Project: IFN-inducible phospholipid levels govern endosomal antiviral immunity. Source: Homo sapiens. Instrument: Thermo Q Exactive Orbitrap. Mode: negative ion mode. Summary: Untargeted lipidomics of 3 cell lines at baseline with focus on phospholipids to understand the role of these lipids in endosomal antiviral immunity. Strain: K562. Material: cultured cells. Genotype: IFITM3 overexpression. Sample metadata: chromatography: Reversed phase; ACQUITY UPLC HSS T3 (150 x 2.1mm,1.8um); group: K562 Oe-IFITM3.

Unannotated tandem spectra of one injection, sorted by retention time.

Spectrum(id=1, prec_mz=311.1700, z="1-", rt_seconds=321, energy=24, ms2={311.170: 100, 309.176: 5, 183.012: 1})

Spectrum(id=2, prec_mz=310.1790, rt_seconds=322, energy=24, ms2={310.178: 100, 183.012: 44, 96.959: 29, 92.074: 11, 243.920: 10, 68.914: 9, 85.948: 9, 66.967: 8})

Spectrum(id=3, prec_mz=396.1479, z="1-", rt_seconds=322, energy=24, ms2={311.168: 100, 312.172: 29, 309.180: 25, 61.987: 24, 156.195: 23, 59.012: 22, 94.988: 19, 73.972: 17})

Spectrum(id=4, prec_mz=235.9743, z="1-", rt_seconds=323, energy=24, ms2={59.013: 100, 191.984: 7, 207.953: 3, 209.948: 3})

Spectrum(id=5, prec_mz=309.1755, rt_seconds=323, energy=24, ms2={309.175: 100, 96.959: 5, 302.735: 2, 167.816: 2, 92.870: 2, 51.002: 1, 73.968: 1, 84.059: 1})

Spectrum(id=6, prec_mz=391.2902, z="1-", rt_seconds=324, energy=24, ms2={59.013: 100, 365.511: 6, 80.763: 6, 167.468: 5, 127.156: 5, 95.057: 5, 91.784: 5, 82.645: 5, 77.396: 4, 53.167: 4})

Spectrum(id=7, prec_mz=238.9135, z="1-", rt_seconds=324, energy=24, ms2={59.013: 100, 194.906: 38, 116.928: 16, 61.987: 13, 238.911: 8, 223.030: 8, 60.016: 7, 142.924: 7, 92.074: 6, 129.174: 6, 102.927: 5, 134.828: 5, 74.924: 5})

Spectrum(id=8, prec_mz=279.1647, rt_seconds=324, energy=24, ms2={279.164: 100, 96.959: 9, 145.869: 7, 196.987: 6, 204.999: 6, 201.965: 6, 69.976: 5})

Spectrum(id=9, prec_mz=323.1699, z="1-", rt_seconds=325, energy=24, ms2={323.170: 100, 245.063: 14, 61.987: 13, 77.011: 13})

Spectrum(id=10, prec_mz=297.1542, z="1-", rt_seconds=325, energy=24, ms2={297.154: 100, 92.076: 3, 201.170: 2, 251.114: 2})

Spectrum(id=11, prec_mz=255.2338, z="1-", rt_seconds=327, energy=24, ms2={255.233: 100, 253.218: 1})

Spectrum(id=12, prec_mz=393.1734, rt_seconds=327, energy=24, ms2={59.013: 100, 311.170: 79, 312.169: 12, 166.091: 10, 347.017: 8, 232.797: 7, 67.912: 7})

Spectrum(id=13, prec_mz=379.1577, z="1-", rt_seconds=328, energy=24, ms2={311.169: 100, 312.171: 19, 238.213: 18, 359.134: 15, 110.940: 15})

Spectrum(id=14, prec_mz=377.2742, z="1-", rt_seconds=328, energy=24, ms2={368.860: 100, 204.044: 99, 307.034: 95, 152.033: 95, 55.971: 88})

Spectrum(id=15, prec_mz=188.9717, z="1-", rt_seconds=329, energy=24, ms2={160.977: 100, 159.014: 33, 187.134: 27, 156.894: 25, 188.972: 19, 59.012: 17, 163.087: 15})

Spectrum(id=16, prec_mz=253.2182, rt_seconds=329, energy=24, ms2={253.217: 100, 216.002: 15, 235.416: 14, 200.664: 13, 137.717: 12, 54.827: 11, 63.555: 11, 67.171: 11, 137.728: 10, 62.960: 10})

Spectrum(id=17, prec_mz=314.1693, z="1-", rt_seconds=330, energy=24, ms2={312.173: 100, 314.169: 11, 312.136: 3, 312.211: 3})

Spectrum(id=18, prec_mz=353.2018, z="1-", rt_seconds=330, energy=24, ms2={353.202: 100, 192.772: 25, 188.974: 21, 155.901: 21, 92.073: 18, 63.039: 15})

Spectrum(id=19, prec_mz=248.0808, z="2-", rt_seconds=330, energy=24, ms2={248.080: 100, 368.008: 14, 118.844: 14, 126.914: 14, 76.516: 13, 273.783: 13, 136.535: 13, 439.291: 12, 212.055: 12, 111.928: 12, 69.681: 12, 171.372: 12, 220.443: 11, 85.582: 11, 54.316: 11, 67.602: 10})

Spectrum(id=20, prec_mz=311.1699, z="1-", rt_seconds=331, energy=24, ms2={311.170: 100, 183.012: 1})

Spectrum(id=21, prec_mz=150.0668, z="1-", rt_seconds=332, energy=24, ms2={118.899: 100, 65.997: 64, 136.016: 36, 92.024: 34, 150.066: 30, 109.040: 28, 57.974: 27, 65.013: 26, 105.070: 22})

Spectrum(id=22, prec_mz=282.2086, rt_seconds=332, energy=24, ms2={282.208: 100, 97.016: 71, 94.946: 40, 168.865: 36, 149.007: 34, 72.992: 32, 58.934: 31})

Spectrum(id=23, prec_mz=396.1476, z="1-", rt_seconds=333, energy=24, ms2={311.170: 100, 312.173: 27, 396.147: 14, 61.987: 11, 391.937: 9, 317.199: 8})

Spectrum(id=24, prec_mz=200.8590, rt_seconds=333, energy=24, ms2={199.170: 100, 59.013: 73, 116.928: 68, 200.858: 54, 199.134: 24, 159.894: 19, 99.925: 18, 158.892: 13, 159.091: 9})

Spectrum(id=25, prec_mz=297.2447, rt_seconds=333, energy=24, ms2={297.245: 100, 74.922: 15})

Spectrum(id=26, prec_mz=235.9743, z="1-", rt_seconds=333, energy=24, ms2={59.013: 100, 191.984: 6, 207.953: 3, 235.975: 2})

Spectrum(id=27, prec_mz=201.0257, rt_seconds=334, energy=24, ms2={199.170: 100, 116.927: 73, 59.013: 63, 99.925: 26, 199.134: 25, 201.026: 13, 159.894: 13, 61.987: 10, 190.817: 10})

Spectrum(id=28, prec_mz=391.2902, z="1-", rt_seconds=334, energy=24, ms2={59.013: 100, 152.796: 4, 80.778: 4, 56.184: 3, 91.471: 3})

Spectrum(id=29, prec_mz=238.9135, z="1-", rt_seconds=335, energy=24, ms2={59.013: 100, 116.928: 49, 194.906: 48, 61.987: 28, 142.924: 10, 60.016: 8, 72.043: 6})

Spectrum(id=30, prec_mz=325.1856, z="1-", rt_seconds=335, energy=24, ms2={325.185: 100, 323.162: 7, 90.429: 6, 118.560: 6, 309.524: 5, 59.080: 5, 57.200: 5})

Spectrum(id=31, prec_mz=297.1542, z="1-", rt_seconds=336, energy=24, ms2={297.154: 100, 95.941: 2, 86.915: 2})

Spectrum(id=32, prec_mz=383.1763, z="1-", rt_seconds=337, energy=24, ms2={59.012: 100, 323.155: 45, 283.750: 20, 61.889: 14})

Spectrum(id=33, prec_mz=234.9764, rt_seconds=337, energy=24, ms2={59.013: 100, 191.983: 8, 207.953: 5, 234.976: 3, 190.986: 2, 175.962: 2})

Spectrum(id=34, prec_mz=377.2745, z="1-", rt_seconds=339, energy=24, ms2={92.074: 100, 211.119: 92, 64.869: 85, 137.886: 76, 71.199: 70, 60.196: 69, 61.354: 64, 55.625: 58, 50.578: 57, 51.324: 55})

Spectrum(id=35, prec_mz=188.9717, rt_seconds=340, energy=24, ms2={160.976: 100, 159.014: 28, 59.012: 22, 187.132: 16, 188.971: 16, 159.893: 16, 160.892: 14, 107.901: 12, 66.882: 10, 84.061: 10})

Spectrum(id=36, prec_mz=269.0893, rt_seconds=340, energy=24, ms2={59.013: 100, 267.234: 50, 237.873: 33, 266.783: 17, 246.764: 16})

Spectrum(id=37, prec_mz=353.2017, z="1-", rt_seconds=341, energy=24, ms2={353.202: 100, 189.148: 9, 127.984: 9, 69.978: 9})

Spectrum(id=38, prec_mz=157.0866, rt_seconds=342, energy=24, ms2={115.920: 100, 100.932: 37, 157.086: 33, 113.925: 26, 59.012: 20, 116.928: 11, 57.974: 10, 113.096: 9, 114.933: 8, 98.938: 8, 92.074: 7, 111.080: 6, 99.925: 5, 88.024: 4, 97.065: 4, 60.925: 4, 67.937: 3})

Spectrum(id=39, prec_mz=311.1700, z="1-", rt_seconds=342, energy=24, ms2={311.170: 100, 183.012: 1})

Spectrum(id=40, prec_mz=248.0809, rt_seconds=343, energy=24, ms2={248.081: 100, 104.059: 18, 61.987: 17, 218.146: 17, 59.013: 15, 115.069: 15, 51.896: 12})

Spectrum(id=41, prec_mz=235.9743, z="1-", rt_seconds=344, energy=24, ms2={59.013: 100, 191.984: 6, 207.952: 4, 208.950: 3, 235.975: 2})

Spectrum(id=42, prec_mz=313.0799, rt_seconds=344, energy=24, ms2={311.170: 100, 91.021: 20, 183.012: 3})

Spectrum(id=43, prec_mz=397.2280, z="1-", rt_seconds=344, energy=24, ms2={397.228: 100, 311.169: 29, 169.817: 10, 255.860: 8})

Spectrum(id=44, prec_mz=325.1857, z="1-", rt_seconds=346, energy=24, ms2={325.185: 100, 107.352: 2, 219.583: 2, 160.281: 1, 74.646: 1, 65.569: 1, 53.694: 1, 94.208: 1, 58.917: 1})

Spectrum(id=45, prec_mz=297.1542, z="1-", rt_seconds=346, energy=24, ms2={297.154: 100, 107.860: 3, 82.084: 3})

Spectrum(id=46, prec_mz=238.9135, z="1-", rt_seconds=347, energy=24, ms2={59.013: 100, 116.927: 32, 194.906: 29, 61.987: 23, 142.924: 12, 238.914: 11, 195.905: 9, 170.913: 7, 97.016: 7, 209.947: 7, 158.010: 7, 62.911: 6})

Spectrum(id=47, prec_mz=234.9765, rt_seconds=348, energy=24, ms2={59.013: 100, 191.984: 7, 207.952: 5})

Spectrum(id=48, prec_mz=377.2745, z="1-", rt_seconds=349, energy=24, ms2={154.654: 100, 347.242: 86, 93.494: 82, 228.274: 82, 223.729: 75, 192.088: 74, 70.553: 73, 85.595: 73, 59.856: 71, 68.381: 69, 87.342: 67, 53.102: 63, 52.849: 60})

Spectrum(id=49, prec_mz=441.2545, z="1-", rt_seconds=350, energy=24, ms2={441.254: 100, 391.352: 10, 209.927: 10, 133.155: 9, 67.003: 9, 74.003: 8, 51.986: 7})

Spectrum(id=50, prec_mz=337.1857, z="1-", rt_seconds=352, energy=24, ms2={337.185: 100, 123.616: 20, 70.588: 18, 132.487: 18, 82.549: 17, 75.446: 16, 61.618: 16, 50.106: 16, 58.256: 15, 81.539: 15})

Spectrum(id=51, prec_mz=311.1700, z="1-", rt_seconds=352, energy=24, ms2={311.170: 100, 183.012: 1, 212.108: 1, 233.130: 1})

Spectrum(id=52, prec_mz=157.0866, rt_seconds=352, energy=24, ms2={115.920: 100, 157.087: 31, 100.933: 30, 113.925: 24, 59.013: 17, 98.938: 8, 114.933: 6, 113.096: 6, 57.974: 6, 130.041: 5, 111.080: 4, 99.924: 4, 116.927: 4, 92.074: 4, 114.948: 4, 89.023: 3})

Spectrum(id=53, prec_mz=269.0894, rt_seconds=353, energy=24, ms2={59.013: 100, 267.233: 35, 237.872: 26, 65.084: 15})

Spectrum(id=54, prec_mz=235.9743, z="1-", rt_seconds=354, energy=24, ms2={59.013: 100, 191.984: 6, 207.952: 4, 235.974: 2})

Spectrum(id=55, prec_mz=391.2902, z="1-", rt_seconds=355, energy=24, ms2={59.013: 100, 69.923: 4, 139.055: 3, 349.290: 3, 55.007: 3})

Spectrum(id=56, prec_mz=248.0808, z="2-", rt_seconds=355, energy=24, ms2={248.081: 100, 107.417: 19, 238.262: 18, 184.002: 17, 133.151: 17, 154.340: 17, 94.158: 16, 85.712: 15, 121.692: 15, 212.910: 15, 282.739: 14, 215.703: 14, 52.134: 13})

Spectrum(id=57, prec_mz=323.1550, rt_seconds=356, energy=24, ms2={323.154: 100, 191.056: 53, 179.916: 45, 61.987: 40, 90.004: 39})

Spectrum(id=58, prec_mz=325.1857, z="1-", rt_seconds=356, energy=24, ms2={325.185: 100, 294.910: 1, 183.013: 1, 216.785: 1, 81.968: 1, 60.968: 1, 55.914: 1, 57.905: 1})

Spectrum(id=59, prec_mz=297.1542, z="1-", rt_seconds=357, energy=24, ms2={297.154: 100, 148.949: 2, 58.970: 2})

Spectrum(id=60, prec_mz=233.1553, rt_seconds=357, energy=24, ms2={233.155: 100, 59.012: 19, 188.880: 7, 78.062: 6, 125.998: 6})

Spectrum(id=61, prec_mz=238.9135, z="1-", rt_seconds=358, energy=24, ms2={59.013: 100, 194.906: 25, 116.927: 24, 61.987: 23, 238.914: 15, 223.030: 7, 144.891: 7})

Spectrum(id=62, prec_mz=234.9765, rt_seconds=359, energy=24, ms2={59.013: 100, 233.155: 29, 191.983: 7, 207.953: 3, 234.976: 3})

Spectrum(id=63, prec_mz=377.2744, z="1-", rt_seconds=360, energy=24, ms2={293.180: 100, 155.917: 58, 92.074: 57, 120.038: 50, 128.011: 45, 67.065: 45, 70.994: 44})

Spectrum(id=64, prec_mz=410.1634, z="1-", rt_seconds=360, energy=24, ms2={325.186: 100, 326.190: 27, 365.862: 13, 195.081: 11, 86.928: 11, 61.987: 10, 59.036: 10})

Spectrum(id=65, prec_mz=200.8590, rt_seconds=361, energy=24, ms2={199.170: 100, 116.928: 39, 59.013: 29, 200.858: 22, 199.134: 13, 159.894: 13, 99.925: 10, 61.987: 8, 158.892: 4, 81.876: 4})

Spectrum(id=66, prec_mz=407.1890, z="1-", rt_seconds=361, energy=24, ms2={325.185: 100, 326.189: 16, 404.241: 12, 98.009: 12, 150.967: 12})

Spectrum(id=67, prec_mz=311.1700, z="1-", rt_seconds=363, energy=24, ms2={311.170: 100, 183.013: 1, 140.042: 1, 125.918: 1, 121.086: 1})

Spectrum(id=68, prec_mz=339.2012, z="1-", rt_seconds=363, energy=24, ms2={339.200: 100, 337.186: 56, 271.737: 23, 98.010: 22, 147.971: 21})

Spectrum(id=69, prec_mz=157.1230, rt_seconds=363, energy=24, ms2={115.920: 100, 157.123: 92, 100.932: 29, 113.925: 18, 59.012: 14, 113.096: 10, 116.928: 7, 99.925: 7, 57.974: 7, 89.023: 5, 114.933: 5, 98.938: 5, 155.108: 4, 92.074: 4, 130.040: 4, 145.831: 4, 139.076: 4, 111.080: 3})

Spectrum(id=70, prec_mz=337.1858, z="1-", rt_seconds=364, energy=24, ms2={337.185: 100, 63.037: 19, 217.993: 18, 130.912: 18, 62.979: 18, 121.877: 18})

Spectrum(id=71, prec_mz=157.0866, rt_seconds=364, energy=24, ms2={115.920: 100, 100.932: 32, 157.087: 29, 113.925: 28, 59.012: 16, 116.927: 12, 98.938: 8, 99.925: 8, 113.096: 7, 89.023: 6, 57.974: 5, 114.933: 4, 111.080: 3})

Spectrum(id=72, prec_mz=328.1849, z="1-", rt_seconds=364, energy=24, ms2={326.188: 100, 328.185: 11})

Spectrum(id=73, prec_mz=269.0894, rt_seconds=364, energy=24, ms2={59.012: 100, 237.873: 39, 267.233: 36, 203.889: 19, 220.245: 18, 192.785: 17, 61.987: 16})

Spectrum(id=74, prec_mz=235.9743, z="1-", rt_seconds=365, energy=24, ms2={59.013: 100, 191.983: 5, 207.952: 3, 235.976: 2})
